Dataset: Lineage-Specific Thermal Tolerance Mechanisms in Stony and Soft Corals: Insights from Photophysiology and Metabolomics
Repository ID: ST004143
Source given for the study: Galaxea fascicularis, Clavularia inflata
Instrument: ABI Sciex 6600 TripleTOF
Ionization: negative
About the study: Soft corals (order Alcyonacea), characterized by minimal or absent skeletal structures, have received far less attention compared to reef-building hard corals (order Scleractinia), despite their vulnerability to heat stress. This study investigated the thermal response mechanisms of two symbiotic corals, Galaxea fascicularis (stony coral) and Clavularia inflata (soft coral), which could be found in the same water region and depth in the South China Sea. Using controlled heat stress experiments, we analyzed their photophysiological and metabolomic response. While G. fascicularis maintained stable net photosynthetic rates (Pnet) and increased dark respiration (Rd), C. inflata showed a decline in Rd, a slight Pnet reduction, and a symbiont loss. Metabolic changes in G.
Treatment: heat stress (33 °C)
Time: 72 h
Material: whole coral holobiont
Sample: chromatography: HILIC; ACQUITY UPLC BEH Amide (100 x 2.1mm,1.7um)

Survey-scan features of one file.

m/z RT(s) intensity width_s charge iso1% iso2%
593.259 25 8.9e6 3 - - -
246.992 25 8.8e6 6 - - -
271.138 25 7.2e6 3 - - -
473.283 25 5.9e6 3 - - -
591.301 25 5.6e6 3 - - -
276.140 25 4.8e6 4 - - -
589.415 25 3.8e6 3 - - -
541.288 25 3.5e6 3 - - -
507.278 25 3.4e6 4 - - -
79.957 25 2.8e6 3 - - -
291.018 25 2.5e6 5 - - -
140.035 26 7.9e6 4 - - -
353.216 26 7.6e6 3 - - -
122.000 26 7.6e6 19 - - -
288.778 26 7.0e6 2 - - -
280.913 26 7.0e6 3 - - -
397.227 26 6.8e6 3 - - -
226.830 26 6.7e6 3 - - -
328.899 26 5.3e6 4 - - -
263.023 26 5.0e6 3 - - -
222.884 26 4.3e6 4 - - -
152.035 26 3.9e6 3 - - -
521.295 26 3.8e6 5 - - -
275.104 26 3.4e6 3 - - -
245.013 26 2.3e6 3 - - -
115.030 26 2.2e6 7 - - -
275.023 26 8.4e6 3 - - -
603.429 26 6.3e6 2 - - -
506.222 26 5.7e6 3 - - -
349.205 26 5.6e6 5 - - -
274.987 26 4.4e6 4 - - -
619.461 26 3.5e6 7 - - -
282.187 26 3.3e6 3 - - -
261.088 26 3.2e6 3 - - -
373.141 26 2.8e6 3 - - -
403.195 26 2.7e6 3 - - -
441.253 26 2.5e6 3 - - -
126.020 26 2.1e6 4 - - -
220.887 27 9.3e6 5 - - -
523.310 27 8.2e6 5 1 31 -
